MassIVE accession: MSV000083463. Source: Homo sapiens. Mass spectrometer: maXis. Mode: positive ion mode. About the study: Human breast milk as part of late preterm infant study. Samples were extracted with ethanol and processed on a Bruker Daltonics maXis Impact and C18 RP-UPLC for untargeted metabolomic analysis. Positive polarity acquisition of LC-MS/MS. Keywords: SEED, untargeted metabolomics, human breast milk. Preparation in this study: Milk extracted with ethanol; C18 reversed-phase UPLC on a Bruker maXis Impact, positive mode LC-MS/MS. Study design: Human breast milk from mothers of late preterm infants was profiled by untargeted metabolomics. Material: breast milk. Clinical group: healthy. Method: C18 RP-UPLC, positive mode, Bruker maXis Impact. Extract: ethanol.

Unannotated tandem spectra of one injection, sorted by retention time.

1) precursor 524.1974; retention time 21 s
182.0809 : 100; 165.0542 : 88; 136.0748 : 76; 123.0435 : 13; 183.0838 : 12; 166.0576 : 9; 137.0773 : 7; 147.0439 : 7; 119.0491 : 4; 163.0589 : 3; 180.0512 : 3; 184.0729 : 3; 167.0628 : 2; 124.0467 : 2; 85.0284 : 1; 145.0481 : 1

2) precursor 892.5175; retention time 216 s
892.5159 : 100; 358.1981 : 69; 583.3082 : 48; 226.1189 : 21; 535.3215 : 19; 584.3116 : 15; 359.1999 : 13; 227.1051 : 8; 211.1422 : 6; 566.2802 : 6; 407.2709 : 5; 198.1274 : 4; 536.3252 : 4; 682.3748 : 4; 310.2144 : 4; 507.3222 : 4; 584.2639 : 4; 779.4300 : 3; 452.2123 : 3; 183.1479 : 3; 203.0533 : 3; 874.5188 : 3

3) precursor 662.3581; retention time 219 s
268.1288 : 100; 263.1385 : 81; 286.1390 : 79; 381.2109 : 41; 399.2226 : 37; 185.0918 : 33; 371.2299 : 24; 269.1327 : 17; 157.0959 : 17; 287.1425 : 15; 353.2180 : 14; 264.1387 : 13; 242.1143 : 13; 622.0269 : 11; 363.2001 : 11; 250.1183 : 10; 372.2315 : 10; 382.2169 : 9; 400.2306 : 9; 258.1442 : 8; 662.3593 : 7; 169.1328 : 6

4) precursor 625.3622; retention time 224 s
622.0290 : 100; 623.0335 : 24; 540.0070 : 11; 558.0174 : 4; 477.9899 : 4; 199.1432 : 2; 475.9926 : 2; 455.9879 : 2; 541.0100 : 2; 393.9706 : 2; 171.1496 : 2; 413.9777 : 1; 226.1178 : 1; 169.1330 : 1; 415.9727 : 1; 331.9528 : 1

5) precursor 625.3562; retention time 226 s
622.0287 : 100; 623.0323 : 24; 540.0059 : 11; 477.9880 : 5; 558.0157 : 5; 455.9870 : 3; 475.9926 : 2; 393.9706 : 2; 541.0101 : 2; 413.9730 : 2; 415.9729 : 2; 351.9600 : 1; 331.9517 : 1

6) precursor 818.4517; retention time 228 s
199.1439 : 100; 171.1485 : 52; 226.1169 : 44; 169.1338 : 31; 312.2260 : 24; 715.0406 : 18; 197.1272 : 17; 752.7361 : 16; 198.1229 : 16; 715.3776 : 14; 649.3352 : 14; 649.6723 : 14; 200.1440 : 13; 310.2118 : 12; 227.1062 : 12; 211.1444 : 12; 649.9996 : 11; 136.0740 : 11; 283.1273 : 10; 340.1865 : 10; 115.0850 : 9; 714.7067 : 9

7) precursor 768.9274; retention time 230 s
215.1387 : 100; 243.1325 : 19; 136.0739 : 13; 216.1405 : 12; 356.2175 : 12; 378.2035 : 9; 464.2271 : 6; 86.0962 : 6; 740.3626 : 5; 227.1794 : 5; 691.3490 : 4; 197.1283 : 4; 244.1356 : 4; 566.3300 : 4; 578.2614 : 4; 341.2138 : 3; 338.2080 : 3; 266.1223 : 3; 580.3264 : 3; 357.2249 : 3; 523.7855 : 3; 110.0703 : 3

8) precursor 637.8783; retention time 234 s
187.1077 : 100; 566.3303 : 39; 453.2458 : 25; 340.1608 : 15; 567.3273 : 14; 211.1420 : 12; 538.3380 : 12; 188.1119 : 11; 425.2536 : 10; 209.0950 : 10; 410.2384 : 9; 388.7379 : 8; 101.0686 : 8; 340.2113 : 8; 523.3262 : 7; 226.1164 : 6; 298.1438 : 6; 282.1800 : 6; 200.1008 : 5; 356.1909 : 5; 341.1596 : 5; 340.7030 : 5

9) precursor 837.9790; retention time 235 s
199.1435 : 100; 171.1480 : 49; 584.3091 : 43; 226.1174 : 41; 682.3671 : 37; 312.2273 : 34; 584.8083 : 31; 682.8736 : 30; 197.1287 : 24; 244.1640 : 23; 169.1323 : 22; 739.4127 : 21; 409.2825 : 20; 738.9141 : 18; 837.9805 : 15; 683.3697 : 15; 585.3073 : 15; 310.2143 : 12; 508.3503 : 12; 200.1475 : 12; 211.1425 : 11; 739.9129 : 11

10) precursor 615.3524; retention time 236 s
263.1384 : 100; 328.1663 : 23; 264.1410 : 21; 104.0520 : 17; 70.0659 : 14; 310.2145 : 12; 197.1295 : 11; 86.0962 : 9; 527.3156 : 8; 441.2497 : 7; 229.1002 : 6; 312.1951 : 6; 413.2571 : 5; 438.3094 : 5; 129.0980 : 5; 242.1878 : 5; 169.1338 : 4; 199.1025 : 4; 286.1407 : 4; 310.1740 : 4; 153.1010 : 4; 294.1785 : 4

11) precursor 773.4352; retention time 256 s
215.1386 : 100; 313.1885 : 20; 200.1052 : 16; 216.1417 : 13; 136.0747 : 12; 86.0951 : 10; 426.2677 : 10; 378.1981 : 9; 172.1097 : 9; 691.3456 : 8; 456.2508 : 8; 381.2509 : 7; 296.1576 : 6; 314.1907 : 6; 539.3680 : 6; 740.3845 : 5; 199.1792 : 5

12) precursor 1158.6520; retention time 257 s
227.1750 : 100; 1143.6516 : 83; 199.1802 : 71; 784.9425 : 59; 1158.6528 : 56; 785.4465 : 53; 862.4813 : 44; 1144.6549 : 40; 711.4033 : 40; 426.2375 : 40; 953.0333 : 35; 215.1404 : 35; 572.3318 : 33; 952.5366 : 33; 454.3015 : 29; 871.5052 : 29; 824.4811 : 27; 408.2259 : 26; 415.2536 : 25; 785.9431 : 24; 863.4882 : 24; 577.3094 : 24
